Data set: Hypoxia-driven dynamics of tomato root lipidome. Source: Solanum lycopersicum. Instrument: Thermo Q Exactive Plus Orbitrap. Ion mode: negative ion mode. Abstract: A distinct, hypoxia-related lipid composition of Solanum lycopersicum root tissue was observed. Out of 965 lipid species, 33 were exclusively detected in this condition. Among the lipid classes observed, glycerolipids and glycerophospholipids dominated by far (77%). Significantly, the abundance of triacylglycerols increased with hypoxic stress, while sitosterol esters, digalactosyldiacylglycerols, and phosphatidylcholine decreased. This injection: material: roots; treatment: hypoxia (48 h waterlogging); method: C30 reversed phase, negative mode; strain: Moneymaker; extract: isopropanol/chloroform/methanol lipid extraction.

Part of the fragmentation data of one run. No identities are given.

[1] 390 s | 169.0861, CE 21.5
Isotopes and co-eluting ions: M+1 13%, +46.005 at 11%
71.049 9
97.064 5
125.060 6
125.096 100
169.086 48

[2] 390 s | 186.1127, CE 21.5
97.064 3
125.096 59
142.897 7
158.892 6
186.113 100

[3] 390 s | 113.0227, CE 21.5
68.994 100

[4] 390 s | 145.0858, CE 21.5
99.924 8
100.932 79
101.059 4
101.932 9
115.919 100
116.919 14
116.927 4

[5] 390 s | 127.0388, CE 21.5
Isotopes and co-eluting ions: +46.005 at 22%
52.518 19
54.064 16
60.413 18
70.289 45
70.293 100
81.158 17
83.049 46
127.038 44

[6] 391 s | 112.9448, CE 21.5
68.994 100

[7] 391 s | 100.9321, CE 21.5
99.924 29
100.899 1
100.925 27
100.932 100
100.962 1

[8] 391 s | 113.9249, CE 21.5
68.994 20
69.998 20
74.883 1
97.930 15
101.039 1
113.925 100

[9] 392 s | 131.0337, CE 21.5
85.064 16
87.044 24
98.938 6
99.924 38
113.022 4
113.925 100
131.034 12

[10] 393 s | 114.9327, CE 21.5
68.994 8
97.930 10
99.924 77
114.933 100

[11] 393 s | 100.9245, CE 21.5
99.924 32
100.901 1
100.925 33
100.932 100

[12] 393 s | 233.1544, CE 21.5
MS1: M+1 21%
52.989 1
83.049 2
99.008 1
127.038 1
159.065 1
233.154 100

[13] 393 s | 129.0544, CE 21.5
71.962 28
84.937 28
85.028 94
99.924 100
101.023 39
129.054 53

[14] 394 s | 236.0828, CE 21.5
70.880 13
87.924 17
91.930 18
103.919 88
145.930 15
174.009 16
176.024 67
178.040 100
190.927 24
199.850 19

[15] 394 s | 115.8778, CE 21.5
99.924 100

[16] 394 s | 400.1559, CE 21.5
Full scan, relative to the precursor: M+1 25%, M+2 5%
99.924 56
100.932 15
115.919 33
116.928 4
144.922 42
355.158 100
355.202 5

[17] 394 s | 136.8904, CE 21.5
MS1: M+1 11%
75.888 1
79.067 1
93.033 12
136.890 100

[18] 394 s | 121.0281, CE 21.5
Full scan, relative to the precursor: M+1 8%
94.028 4
121.028 100

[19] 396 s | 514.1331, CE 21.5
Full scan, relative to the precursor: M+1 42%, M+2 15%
70.947 22
99.924 100
115.919 11
116.927 13
158.974 11
199.850 67
200.858 99
258.901 9
355.158 66
455.083 15

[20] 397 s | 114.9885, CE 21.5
68.994 12
97.930 9
99.924 100

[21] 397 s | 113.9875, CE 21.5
68.994 100
69.998 81
70.045 26
97.930 40
113.987 17

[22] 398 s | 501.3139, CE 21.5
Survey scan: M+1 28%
51.945 1
54.949 1
178.110 1
501.314 100

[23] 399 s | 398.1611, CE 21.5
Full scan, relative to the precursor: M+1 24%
97.930 60
98.938 23
113.925 34
142.928 36
353.163 100

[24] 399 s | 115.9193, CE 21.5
99.924 11
115.919 100

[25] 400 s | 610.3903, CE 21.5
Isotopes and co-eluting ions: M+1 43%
355.158 100

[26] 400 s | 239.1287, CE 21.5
93.033 9
154.062 15
195.138 100
223.029 27
239.129 30

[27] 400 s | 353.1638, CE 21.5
66.077 1
114.932 7
146.937 2
208.195 2
353.163 100

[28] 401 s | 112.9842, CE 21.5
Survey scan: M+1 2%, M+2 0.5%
68.994 100
112.984 9

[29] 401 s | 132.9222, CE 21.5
100.932 9
115.919 100
116.920 4
132.922 20

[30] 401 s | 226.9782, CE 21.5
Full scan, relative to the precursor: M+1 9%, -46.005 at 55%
68.994 7
70.898 9
70.902 5
112.984 100

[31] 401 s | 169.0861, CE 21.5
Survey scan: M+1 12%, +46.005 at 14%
71.049 8
97.064 5
125.059 8
125.096 100
169.086 42

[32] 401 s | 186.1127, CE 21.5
125.096 70
139.888 3
142.897 4
145.006 3
158.892 12
186.113 100

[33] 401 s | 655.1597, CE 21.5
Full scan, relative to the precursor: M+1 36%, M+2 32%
53.900 5
91.021 100
165.040 74
200.108 6
223.028 10
239.059 18
249.307 6
297.047 8
313.080 9
514.723 9

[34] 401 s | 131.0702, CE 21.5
85.064 10
87.044 30
99.924 38
113.925 100
119.971 5
121.922 4
131.070 25

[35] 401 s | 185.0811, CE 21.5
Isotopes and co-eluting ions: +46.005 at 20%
71.028 23
71.032 13
97.065 10
116.927 8
123.080 10
125.096 26
140.899 35
141.091 100
156.894 52
185.081 77

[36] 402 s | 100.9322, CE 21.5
70.920 1
70.924 1
100.932 100

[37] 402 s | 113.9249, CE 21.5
68.994 33
69.998 30
97.930 10
113.925 100

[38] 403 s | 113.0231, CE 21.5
68.994 100

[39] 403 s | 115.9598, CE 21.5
99.924 100
115.960 5

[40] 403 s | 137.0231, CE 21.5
93.033 88
137.023 100

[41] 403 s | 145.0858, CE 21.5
83.049 9
99.924 9
100.932 69
101.059 8
101.932 8
115.919 100
116.919 12
116.927 6

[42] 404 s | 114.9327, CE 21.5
68.994 12
97.930 9
99.924 73
114.933 100

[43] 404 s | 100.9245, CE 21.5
99.924 32
100.925 30
100.932 100
100.965 1

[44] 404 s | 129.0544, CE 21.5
58.090 24
85.028 83
99.924 100
112.075 29
129.054 86

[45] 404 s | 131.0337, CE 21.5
59.012 4
85.064 15
87.044 25
98.938 9
99.924 35
113.925 100
131.034 13

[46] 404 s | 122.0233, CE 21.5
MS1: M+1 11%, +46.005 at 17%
91.033 5
94.028 31
122.023 100

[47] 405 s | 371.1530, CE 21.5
82.092 4
115.919 14
236.889 4
271.883 4
339.164 33
371.153 100

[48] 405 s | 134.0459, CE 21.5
101.932 5
116.919 100
117.917 19
134.046 27

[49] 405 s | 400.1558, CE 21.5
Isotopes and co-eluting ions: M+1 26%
99.924 58
100.932 15
115.919 37
116.927 5
144.922 41
355.158 100

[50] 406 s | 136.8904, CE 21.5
70.976 1
82.023 1
93.033 9
136.890 100

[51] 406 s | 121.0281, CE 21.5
59.896 2
94.028 3
121.028 100

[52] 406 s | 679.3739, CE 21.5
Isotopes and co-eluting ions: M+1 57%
52.015 2
142.975 2
158.974 3
479.196 2
520.295 2
679.373 100

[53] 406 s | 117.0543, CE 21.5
68.969 5
68.973 39
73.028 5
99.924 100
100.924 15

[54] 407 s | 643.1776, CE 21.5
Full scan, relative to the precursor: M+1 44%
74.910 5
100.932 22
111.054 7
115.919 48
135.053 5
158.974 100
191.826 5

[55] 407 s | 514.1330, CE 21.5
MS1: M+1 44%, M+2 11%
99.924 100
115.919 6
116.927 10
158.974 13
199.850 64
200.858 97
258.901 7
355.158 60
356.166 5
455.083 14

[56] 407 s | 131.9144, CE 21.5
99.924 6
100.932 8
115.919 100

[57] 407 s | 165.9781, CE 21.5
66.926 2
165.978 100

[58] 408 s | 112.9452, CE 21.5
68.994 100

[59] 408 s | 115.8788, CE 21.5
70.471 16
99.924 100

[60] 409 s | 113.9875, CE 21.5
68.994 100
69.998 89
70.042 5
70.046 24
97.930 39
113.988 15

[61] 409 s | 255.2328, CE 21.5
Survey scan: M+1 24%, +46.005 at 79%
196.870 1
255.233 100

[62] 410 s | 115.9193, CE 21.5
99.924 11
115.919 100

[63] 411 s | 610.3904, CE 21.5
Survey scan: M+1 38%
355.158 100

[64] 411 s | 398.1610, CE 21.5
70.082 91
70.086 23
81.063 10
97.930 66
98.937 23
113.925 34
142.928 55
353.164 100
358.823 11

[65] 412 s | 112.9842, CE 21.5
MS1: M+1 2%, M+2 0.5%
68.994 100
112.984 10

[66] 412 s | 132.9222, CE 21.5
100.932 8
115.919 100
116.919 5
132.922 18

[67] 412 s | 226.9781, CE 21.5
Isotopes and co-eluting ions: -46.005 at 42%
68.994 8
70.901 14
112.984 100
158.975 5

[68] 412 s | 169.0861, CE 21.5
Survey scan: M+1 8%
69.033 4
71.049 6
83.049 4
97.065 5
123.080 7
125.060 8
125.096 100
169.086 49

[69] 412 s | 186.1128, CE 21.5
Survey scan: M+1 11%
99.924 3
101.987 3
125.096 63
127.887 4
139.887 3
142.094 5
142.897 6
158.892 11
186.113 100

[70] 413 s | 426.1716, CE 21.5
61.926 4
93.127 4
99.924 58
100.107 4
100.932 17
115.920 29
144.922 41
232.914 6
297.216 5
381.174 100

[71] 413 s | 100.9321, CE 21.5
83.929 1
100.932 100

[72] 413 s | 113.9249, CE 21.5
68.994 28
69.998 28
97.930 11
113.925 100

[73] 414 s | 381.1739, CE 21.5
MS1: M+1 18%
71.029 2
71.033 2
99.925 1
116.927 7
337.184 2
369.174 1
381.174 100

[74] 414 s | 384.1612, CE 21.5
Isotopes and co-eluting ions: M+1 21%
65.921 18
84.056 18
100.925 17
101.923 23
115.919 31
116.927 28
205.142 22
325.160 18
358.182 100
372.985 18

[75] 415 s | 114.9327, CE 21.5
68.994 14
97.930 10
99.924 87
114.933 100

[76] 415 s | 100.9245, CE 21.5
83.929 2
100.925 100

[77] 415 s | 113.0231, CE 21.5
68.994 100

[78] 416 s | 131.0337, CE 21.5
85.064 12
87.044 35
99.924 35
113.925 100
131.034 19

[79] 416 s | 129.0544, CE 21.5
70.885 100
85.028 70
99.925 52
126.827 20
129.054 27

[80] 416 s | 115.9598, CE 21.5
70.215 15
99.924 100
115.960 6

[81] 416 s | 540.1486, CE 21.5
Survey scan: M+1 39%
99.924 87
116.927 9
151.041 9
156.958 11
158.974 14
199.850 86
200.858 100
258.902 14
381.174 50
481.099 13

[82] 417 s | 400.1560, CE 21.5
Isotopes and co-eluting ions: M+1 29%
96.995 14
99.924 59
100.932 20
115.919 40
118.923 46
144.922 43
281.789 25
355.159 100
364.171 21

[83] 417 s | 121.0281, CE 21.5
60.994 2
85.876 2
88.906 2
92.875 2
94.028 4
113.061 2
121.028 100

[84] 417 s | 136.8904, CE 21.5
64.096 2
93.033 10
121.864 2
136.890 100

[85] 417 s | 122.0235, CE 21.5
69.943 41
69.947 23
94.028 35
122.024 100

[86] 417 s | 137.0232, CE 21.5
54.069 15
93.033 98
137.023 100

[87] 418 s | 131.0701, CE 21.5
85.064 19
87.044 28
99.924 42
113.023 7
113.925 100
131.070 23

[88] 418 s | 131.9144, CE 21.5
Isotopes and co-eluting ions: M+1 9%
99.924 8
100.932 6
115.919 100

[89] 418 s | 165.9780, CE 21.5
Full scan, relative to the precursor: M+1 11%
65.967 2
69.087 2
165.978 100

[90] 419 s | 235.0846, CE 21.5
90.932 55
97.130 31
102.932 46
103.919 83
106.039 27
106.927 32
128.984 46
145.015 100
146.958 82
190.928 43

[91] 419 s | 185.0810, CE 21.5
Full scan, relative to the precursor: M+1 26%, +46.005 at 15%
99.925 8
102.137 6
123.080 8
125.096 17
140.866 6
140.899 31
141.091 100
156.894 42
164.932 6
185.081 68

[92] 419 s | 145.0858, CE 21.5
99.924 8
100.932 78
101.059 4
101.932 9
115.919 100
116.919 12
116.927 5

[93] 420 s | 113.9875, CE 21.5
68.994 100
69.998 88
97.930 44
113.988 19

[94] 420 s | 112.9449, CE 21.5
68.994 100

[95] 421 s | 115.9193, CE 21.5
70.447 2
99.924 11
115.919 100

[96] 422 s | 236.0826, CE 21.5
87.924 14
91.930 30
103.919 75
145.930 32
146.938 14
174.008 22
176.024 66
178.040 100
190.927 27
236.084 17

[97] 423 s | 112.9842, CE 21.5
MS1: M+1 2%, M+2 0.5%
68.994 100
112.984 9

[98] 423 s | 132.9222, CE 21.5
100.932 8
115.919 100
132.922 20

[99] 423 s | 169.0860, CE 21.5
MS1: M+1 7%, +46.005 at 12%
71.049 7
97.064 6
125.059 6
125.096 100
169.086 32

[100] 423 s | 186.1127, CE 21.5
125.096 66
139.887 3
141.904 4
142.897 6
158.892 7
186.113 100
